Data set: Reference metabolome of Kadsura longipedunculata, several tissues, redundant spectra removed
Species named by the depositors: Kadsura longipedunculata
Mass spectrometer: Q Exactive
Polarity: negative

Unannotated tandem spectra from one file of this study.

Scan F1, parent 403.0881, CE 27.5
72.9918 265
93.0334 323
128.0345 224
137.0236 434
143.0454 282
173.0447 487
191.0555 999
247.0458 202
272.0887 163
306.0768 449

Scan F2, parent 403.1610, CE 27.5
59.0125 870
71.0125 158
89.0232 127
101.0232 103
113.0233 87
137.0960 71
179.1069 77
181.0860 120
197.1177 528
241.1078 999

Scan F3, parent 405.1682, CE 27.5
59.0125 999
61.9871 231
71.0125 430
73.0280 210
85.0284 205
89.0227 215
135.0449 232
191.0551 227
211.0766 392
295.9411 210

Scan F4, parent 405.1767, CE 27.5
59.0125 999
71.0125 240
85.0282 33
89.0232 398
101.0233 108
113.0234 105
119.0339 149
179.0552 85

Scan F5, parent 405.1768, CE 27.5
59.0125 999
69.0332 39
113.0233 34
139.1118 64
183.1020 586
184.1056 40
311.1041 54

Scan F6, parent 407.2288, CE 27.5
59.0125 999
71.0126 72
73.0282 31
85.0283 40
89.0231 38
96.9589 40
101.0232 71
347.2072 80

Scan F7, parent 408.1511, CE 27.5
59.0126 41
61.9870 999

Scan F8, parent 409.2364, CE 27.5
78.9579 705
93.0334 34
96.9686 57
137.0235 31
152.9951 999
409.2365 138

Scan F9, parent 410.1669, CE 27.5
59.0125 63
61.9870 999

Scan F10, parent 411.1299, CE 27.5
119.0491 503
133.0648 153
145.0286 999
161.0599 372
163.0392 562
177.0549 215
205.0500 375
235.0608 237
265.0717 387
411.1288 187

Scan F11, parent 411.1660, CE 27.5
59.0125 539
71.0126 397
89.0232 311
101.0231 162
113.0232 223
161.1327 999
187.1122 512
205.1229 993
229.1230 216
249.1130 414

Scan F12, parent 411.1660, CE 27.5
59.0125 625
71.0125 443
89.0232 340
96.9589 288
101.0234 247
113.0234 277
161.1327 999
187.1122 523
205.1228 885
249.1129 461

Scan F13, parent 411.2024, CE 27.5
59.0125 999
71.0125 785
85.0282 206
89.0232 701
101.0232 544
113.0232 265
119.0339 406
187.1485 150
231.1393 153
411.2023 559

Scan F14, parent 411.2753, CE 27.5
59.0125 999
70.1009 122
70.1045 40
78.9578 43
106.8445 34
183.7952 34
307.8660 32
398.7619 36

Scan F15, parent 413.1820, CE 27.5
59.0125 376
71.0126 267
89.0232 203
96.9589 636
101.0232 128
113.0235 156
189.1279 252
207.1385 331
251.1288 999
252.1321 105

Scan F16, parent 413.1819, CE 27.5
59.0125 376
71.0125 267
85.0283 92
89.0232 127
101.0233 152
113.0235 139
207.1385 999
208.1415 90
251.1292 733
251.1654 385

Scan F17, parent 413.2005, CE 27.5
59.0126 58
71.0125 33
96.9589 964
251.1649 50
413.2003 999

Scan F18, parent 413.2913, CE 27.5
59.0126 999
70.8848 31
81.4154 33
196.6666 41
262.3230 36

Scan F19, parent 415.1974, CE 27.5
59.0125 777
71.0125 602
73.0282 92
85.0283 159
89.0232 457
95.0125 56
101.0232 425
113.0232 213
119.0339 216
415.1965 999

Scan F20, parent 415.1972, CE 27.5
59.0125 999
71.0126 274
85.0285 55
89.0231 253
101.0232 176
113.0232 131
119.0339 80
161.0450 69
191.0554 86
415.1948 222

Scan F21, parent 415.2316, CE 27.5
74.9898 57
77.0054 719
187.1120 34
337.2172 999
338.2204 150
415.2314 118

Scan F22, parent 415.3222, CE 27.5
59.0125 21
71.0127 7
84.0063 7
89.0228 7
111.0237 6
135.0431 6
213.2603 6
229.2294 9
397.3132 8
415.3222 999

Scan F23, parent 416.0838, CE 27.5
52.9148 40
59.0124 43
61.9869 128
85.0283 86
102.8890 34
121.0276 44
191.0556 999
267.9463 40
353.0883 83
395.0074 47

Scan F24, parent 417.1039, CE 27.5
59.0126 47
71.0123 35
75.0075 318
108.0206 883
109.0286 286
152.0107 862
153.0168 48
191.0557 41
341.1077 63
417.1039 999

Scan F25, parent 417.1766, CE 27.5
59.0125 999
71.0126 291
85.0282 78
89.0232 212
101.0232 174
113.0233 125
119.0339 85
161.0446 161
177.0913 57
357.1552 243

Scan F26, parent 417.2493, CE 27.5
59.0125 830
71.0125 999
73.0282 181
85.0283 308
89.0232 663
101.0232 703
113.0233 436
119.0339 281
161.0446 399
417.2490 254

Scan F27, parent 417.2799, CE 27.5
59.0125 13
89.0234 7
96.0158 5
105.0697 27
359.3884 6
373.2972 9
401.2488 39
417.2798 999

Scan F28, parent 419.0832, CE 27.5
72.9919 69
85.0283 92
93.0333 134
111.0443 69
137.0234 72
153.0187 160
173.0450 102
191.0555 999
209.0087 99
227.0199 87

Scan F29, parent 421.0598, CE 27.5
79.9561 41
96.9589 999
421.0601 290

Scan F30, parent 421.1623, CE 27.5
59.0125 355
61.9871 128
71.0126 135
75.0075 999
89.0231 126
113.0235 61
120.9953 123
191.0553 121
334.0486 153
421.1583 102

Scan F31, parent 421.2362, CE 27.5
78.9578 319
80.9639 31
110.9842 518
152.9949 49
185.0214 999
253.2171 258

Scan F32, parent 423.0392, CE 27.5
125.0234 634
180.9958 451
207.0115 426
208.9909 789
231.0117 294
249.0225 313
283.0247 371
285.0403 470
317.0124 999
405.0284 860

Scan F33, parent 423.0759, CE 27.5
79.9561 55
96.9589 999
145.0286 79
423.0753 337

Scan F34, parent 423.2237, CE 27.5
59.0125 349
71.0125 680
73.0282 333
85.0282 359
99.0076 157
101.0232 699
113.0233 258
161.0446 211
291.1814 999
423.2234 880

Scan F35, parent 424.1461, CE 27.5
61.9870 999
79.9561 160
96.9589 288
137.0232 50
155.1067 70
199.0969 146
204.1150 99
219.1386 99
263.1289 312
344.1275 56

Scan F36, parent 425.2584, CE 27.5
96.9590 999
425.2583 600

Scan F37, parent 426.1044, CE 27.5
59.0126 74
72.9919 69
85.0282 137
93.0332 124
173.0447 95
191.0555 999
216.0302 89
234.0399 142
252.0519 77
426.1051 139

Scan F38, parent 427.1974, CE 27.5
59.0125 75
71.0125 53
73.0281 33
99.0440 138
113.0232 40
203.1434 79
221.1542 495
222.1583 38
265.1444 999
266.1476 112

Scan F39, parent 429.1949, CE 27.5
99.9245 45
100.9325 33
115.9196 999
116.9196 51
116.9274 60
172.9537 59
429.1941 37

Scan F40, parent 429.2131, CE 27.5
59.0125 999
71.0126 100
89.0232 84
101.0231 48
113.0234 31
429.2132 76

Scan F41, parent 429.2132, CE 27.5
59.0126 999
71.0126 116
89.0232 163
101.0234 58
113.0234 51
119.0341 69
179.0554 42

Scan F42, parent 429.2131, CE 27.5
59.0125 999
71.0126 124
89.0232 146
101.0233 57
113.0233 48
119.0338 50
429.2121 74

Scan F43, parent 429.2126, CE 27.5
59.0125 999
71.0126 338
73.0282 51
85.0283 105
89.0232 289
101.0232 215
113.0234 124
119.0339 111
161.0445 39
429.2129 691

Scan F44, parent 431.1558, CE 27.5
59.0126 414
71.0125 71
89.0232 56
135.0441 158
136.0522 92
138.0550 210
151.0396 71
151.0758 85
195.0656 846
431.1557 999

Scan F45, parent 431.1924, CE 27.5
59.0125 999
71.0126 109
209.1179 425
211.0395 204
227.0345 152
239.0347 197
255.0298 210
268.0377 160
284.0327 168
285.0403 316

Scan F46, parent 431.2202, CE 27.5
78.9578 716
96.9685 60
152.9950 999
431.2198 85

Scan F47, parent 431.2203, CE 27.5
78.9578 528
96.9684 69
152.9950 999
171.0056 42
431.2203 42

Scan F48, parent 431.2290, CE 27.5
59.0126 999
71.0126 71
89.0232 71
101.0233 53
227.0347 268
255.0299 355
256.0347 51
284.0328 356
285.0402 263
431.2271 207

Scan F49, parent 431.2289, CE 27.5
59.0125 413
227.0345 500
228.0380 49
229.0502 105
255.0297 703
256.0348 104
257.0452 62
284.0327 606
285.0401 999
286.0439 95

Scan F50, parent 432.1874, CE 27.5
59.0125 360
61.9870 999
71.0125 100
89.0232 79
101.0234 52
119.0342 45
271.0256 57
300.0276 102
301.0364 42
329.1398 54

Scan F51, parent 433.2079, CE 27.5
59.0125 999
71.0126 147
73.0282 187
83.0126 63
85.0283 38
89.0232 63
101.0232 205
113.0235 83
161.0445 58
300.0267 39

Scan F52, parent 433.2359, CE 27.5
78.9578 523
96.9684 60
152.9949 999
171.0056 39
433.2359 48

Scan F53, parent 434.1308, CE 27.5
61.9871 999
209.0816 66

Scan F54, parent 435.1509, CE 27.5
59.0125 514
71.0126 319
72.9918 770
79.0540 218
83.0490 515
89.0232 278
113.0234 285
115.0391 193
149.0963 312
273.0980 999

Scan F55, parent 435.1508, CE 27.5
59.0125 668
61.9871 280
71.0126 358
72.9918 850
79.0541 202
83.0490 495
89.0232 270
113.0234 316
149.0964 336
273.0981 999

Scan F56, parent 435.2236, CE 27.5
59.0125 999
71.0125 49
85.0282 34
101.0232 58
161.0447 38
375.2022 115

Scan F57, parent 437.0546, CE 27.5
57.0332 131
125.0234 999
126.0268 41
163.9930 50
179.0165 41
179.9882 54
195.0114 50
297.0404 79
331.0280 162
437.0544 105

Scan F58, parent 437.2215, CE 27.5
96.9589 999
327.2539 59
357.2645 157
437.2213 664

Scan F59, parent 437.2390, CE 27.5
59.0125 362
71.0125 681
73.0282 383
83.0126 166
85.0283 341
101.0232 698
113.0234 231
161.0447 229
305.1970 987
437.2393 999

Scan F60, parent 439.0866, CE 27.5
78.9578 500
96.9685 999

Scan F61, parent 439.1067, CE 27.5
79.9560 64
96.9589 999
439.1066 474

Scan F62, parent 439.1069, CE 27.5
79.9561 300
96.9589 999
439.1069 557

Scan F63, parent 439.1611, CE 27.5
59.0125 170
71.0125 105
89.0232 112
117.0335 104
119.0492 172
131.0704 425
145.0285 548
163.0392 235
293.1242 999
439.1609 230

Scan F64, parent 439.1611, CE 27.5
59.0125 426
71.0125 162
89.0232 196
117.0334 131
119.0491 178
131.0704 519
145.0286 621
163.0393 192
293.1243 999
439.1608 329

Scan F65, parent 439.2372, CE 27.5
96.9589 999
359.2805 220
439.2370 740

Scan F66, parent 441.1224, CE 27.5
79.9561 294
95.9511 208
96.9589 796
110.9746 90
136.9904 43
167.0011 436
426.0980 40
441.1223 999

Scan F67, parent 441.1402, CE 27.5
119.0492 922
120.0526 50
133.0496 66
145.0286 126
161.0238 43
163.0392 999
164.0425 51
191.0554 78
279.0876 154
441.1398 167

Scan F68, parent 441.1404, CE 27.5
59.0125 84
79.9561 51
96.9588 178
119.0492 564
133.0497 99
163.0392 999
164.0424 55
167.0011 58
191.0556 53
295.1034 469

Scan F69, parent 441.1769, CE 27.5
59.0126 999
71.0126 592
89.0232 535
101.0233 330
113.0233 188
119.0340 271
133.0650 150
295.1037 191
330.1321 242
441.1785 724

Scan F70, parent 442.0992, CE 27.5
72.9918 81
85.0281 117
88.9868 62
93.0335 111
109.0287 69
173.0445 77
176.0343 86
191.0555 999
232.0251 172
250.0353 168

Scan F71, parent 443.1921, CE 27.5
59.0125 497
71.0125 374
73.0282 71
85.0282 153
89.0232 247
101.0232 289
113.0234 115
119.0339 102
191.0553 87
443.1921 999

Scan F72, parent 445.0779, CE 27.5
73.0282 102
93.0334 495
137.0235 792
145.0286 106
151.0029 277
178.9979 137
283.1552 185
323.0198 103
341.0302 204
445.0774 999

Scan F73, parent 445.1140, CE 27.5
59.0125 47
71.0125 72
89.0232 33
93.0333 499
101.0232 55
137.0234 999
138.0268 43
145.0285 101
313.1661 45

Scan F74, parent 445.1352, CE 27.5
59.0125 256
71.0126 62
73.0283 53
87.0075 999
135.0439 86
136.0522 115
151.0758 54
195.0657 750
283.0824 984
284.0868 78

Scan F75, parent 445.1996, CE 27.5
59.0126 999
78.9579 33
149.0004 73
205.1591 46
355.1686 207
385.1791 110
445.2027 32

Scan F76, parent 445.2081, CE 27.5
59.0125 999
70.0794 45
71.0125 391
89.0232 579
101.0232 184
113.0235 110
119.0340 100
143.0340 50
161.0447 69
179.0555 190

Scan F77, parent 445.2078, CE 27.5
59.0125 999
71.0126 111
89.0232 148
101.0233 62
113.0234 48
119.0338 66

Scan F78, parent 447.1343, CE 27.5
59.0125 26
78.9578 440
96.9685 28
149.0000 212
255.0298 35
271.0247 48
300.0276 77
301.0351 66
431.1025 29
447.1354 999

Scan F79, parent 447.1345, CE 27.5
78.9578 408
96.9685 26
149.0000 211
158.9242 20
179.0106 27
271.0247 17
300.0285 26
301.0346 25
431.1027 29
447.1346 999

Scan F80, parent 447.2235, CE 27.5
59.0125 999
71.0126 45
101.0233 42
271.0248 44
284.0332 45
287.0194 44
300.0276 75
301.0352 69
315.0145 80
387.2029 67

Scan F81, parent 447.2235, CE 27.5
59.0125 999
71.0125 176
85.0283 56
89.0232 88
101.0232 100
113.0233 83
153.0912 129
161.0447 143
225.1491 282
387.2025 165

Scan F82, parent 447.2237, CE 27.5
59.0125 999
71.0125 50
101.0232 33
189.1277 35
207.1384 51

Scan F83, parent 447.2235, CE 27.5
59.0125 999
71.0126 45
101.0233 42
271.0248 44
284.0332 45
287.0194 44
300.0276 75
301.0352 69
315.0145 80
387.2029 67

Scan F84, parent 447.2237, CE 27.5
59.0125 999
71.0125 90
85.0283 33
89.0232 51
101.0232 60
113.0233 38
161.0447 91
387.2021 142

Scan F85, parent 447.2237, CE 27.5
59.0125 518
71.0125 999
73.0282 366
85.0282 419
89.0232 339
101.0232 560
113.0233 310
161.0446 576
315.1811 418
447.2233 988

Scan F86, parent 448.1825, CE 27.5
59.0125 170
61.9870 999

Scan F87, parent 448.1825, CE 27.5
59.0125 170
61.9870 999

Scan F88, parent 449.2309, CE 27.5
78.9578 519
96.9685 62
152.9949 999
171.0057 47
449.2294 109

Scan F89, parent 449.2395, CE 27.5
59.0125 999
71.0125 84
85.0282 34
89.0233 61
101.0233 59
125.0233 33
177.0188 123
191.0556 80
287.0565 40
389.2184 47

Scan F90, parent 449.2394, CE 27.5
59.0125 999
71.0125 66
89.0232 46
101.0231 55
161.0443 31
191.0553 78
389.2183 102

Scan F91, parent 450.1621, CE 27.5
59.0125 131
61.9871 999
96.9589 711
177.0185 59
181.1227 110
189.0187 72
191.0556 60
217.0135 72
225.1127 191
341.0667 168

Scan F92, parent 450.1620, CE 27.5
59.0125 104
61.9871 999
96.9590 384
109.0285 80
177.0186 97
181.1228 106
189.0184 192
217.0138 137
225.1130 191
341.0667 344

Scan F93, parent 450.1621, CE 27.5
59.0126 133
61.9871 932
71.0126 56
79.9562 54
96.9590 999
181.1228 87
189.0187 48
191.0554 44
225.1130 177
341.0672 105

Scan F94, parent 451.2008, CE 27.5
79.9561 193
80.9639 90
96.9589 972
171.1017 45
341.2332 81
371.2436 256
421.1901 50
451.2005 999

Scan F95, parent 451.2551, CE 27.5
59.0125 999
71.0127 41
85.0282 33
89.0232 32
96.9590 51
101.0231 38
191.0554 162
391.2323 49

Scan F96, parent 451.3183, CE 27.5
59.0126 999
81.0334 31
83.0491 110
391.2972 397
392.2990 57

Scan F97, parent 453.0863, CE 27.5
79.9561 53
96.9590 999
453.0863 447

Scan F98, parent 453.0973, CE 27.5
96.9589 999
132.0447 37
152.0707 55
341.1141 49
421.0713 59
453.0968 178

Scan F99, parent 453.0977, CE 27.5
59.0125 49
71.0125 71
73.0282 36
96.9589 999
101.0232 67
132.0445 40
152.0708 53
321.1919 114
341.1141 56
453.0974 302

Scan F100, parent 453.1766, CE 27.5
59.0125 182
71.0125 107
99.0804 126
117.0335 122
119.0492 175
145.0286 551
145.0861 436
163.0392 202
307.1397 999
453.1731 322

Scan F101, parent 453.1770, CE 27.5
59.0125 106
79.9561 156
80.9640 82
96.9589 999
119.0491 102
145.0286 295
145.0861 248
163.0393 123
307.1399 572
373.2593 364

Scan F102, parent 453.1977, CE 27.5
59.0125 152
71.0125 84
73.0282 91
99.0804 127
101.0233 103
131.0341 65
143.0340 82
145.0861 403
205.0711 74
453.1977 999

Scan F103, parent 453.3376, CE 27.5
85.0645 9
453.3375 999

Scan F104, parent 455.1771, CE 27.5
59.0125 532
71.0125 306
78.9578 104
89.0232 522
101.0234 141
101.0596 999
125.0233 187
131.0340 180
149.0448 190
293.0876 201

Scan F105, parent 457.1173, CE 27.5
79.9560 84
95.9510 86
96.9589 999
259.0277 37
260.0356 154
457.1172 556

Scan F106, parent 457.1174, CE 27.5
79.9561 80
95.9511 90
96.9589 999
110.9746 46
259.0280 40
260.0358 116
457.1175 462

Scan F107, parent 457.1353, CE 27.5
59.0126 54
71.0127 59
89.0232 84
117.0335 115
119.0493 999
120.0527 52
145.0287 536
163.0393 795
164.0424 48
457.1358 589

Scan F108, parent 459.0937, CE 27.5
59.0126 85
121.0286 999
122.0318 36
181.0652 57
225.0553 79
313.0722 193
357.0620 44
401.0879 652
402.0915 86

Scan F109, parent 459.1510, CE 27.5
59.0126 104
71.0126 102
89.0232 97
117.0335 232
119.0492 228
145.0286 999
147.0443 95
163.0392 333
205.0501 95
459.1508 492

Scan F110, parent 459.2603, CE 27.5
59.0125 999
71.0125 120
85.0283 38
89.0232 109
96.9590 37
101.0233 95
113.0234 57
119.0339 54
161.0446 40
399.2382 51

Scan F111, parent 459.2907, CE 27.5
107.0491 299
163.1120 999
164.1154 64
283.1705 241
295.1705 149
459.2907 746

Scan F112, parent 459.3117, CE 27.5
135.0442 252
136.0514 31
137.0596 44
151.0390 23
163.0392 319
164.0471 162
165.0547 43
196.0367 59
431.3151 30
459.3112 999

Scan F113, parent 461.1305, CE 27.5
59.0126 50
60.9918 139
88.9868 999
167.1070 86
209.0811 39
271.0251 33
299.0203 49

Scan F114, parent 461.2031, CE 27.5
59.0125 999
71.0126 708
73.0281 204
89.0232 883
99.0076 214
101.0232 340
125.0235 338
149.0447 259
167.1068 175
293.0881 220

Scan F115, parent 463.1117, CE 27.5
78.9577 81
149.0000 327
194.9880 999
195.9912 32
255.0295 50
271.0250 122
300.0274 181
301.0346 89
463.1122 560

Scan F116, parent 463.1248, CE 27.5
65.0020 62
97.0283 46
135.0441 999
136.0476 44
165.0184 472
271.0248 61
300.0275 92
301.0715 688
302.0750 60
463.1261 53

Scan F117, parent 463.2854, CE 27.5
137.0600 78
165.0549 73
255.0292 45
265.1960 43
271.0250 77
300.0273 139
301.0345 84
375.3056 70
419.2957 98
463.2855 999

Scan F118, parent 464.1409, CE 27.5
59.0125 97
61.9870 999
71.0127 46
85.0281 70
89.0232 35
125.0231 34
151.0028 76
191.0554 669
273.0768 45
285.0407 37
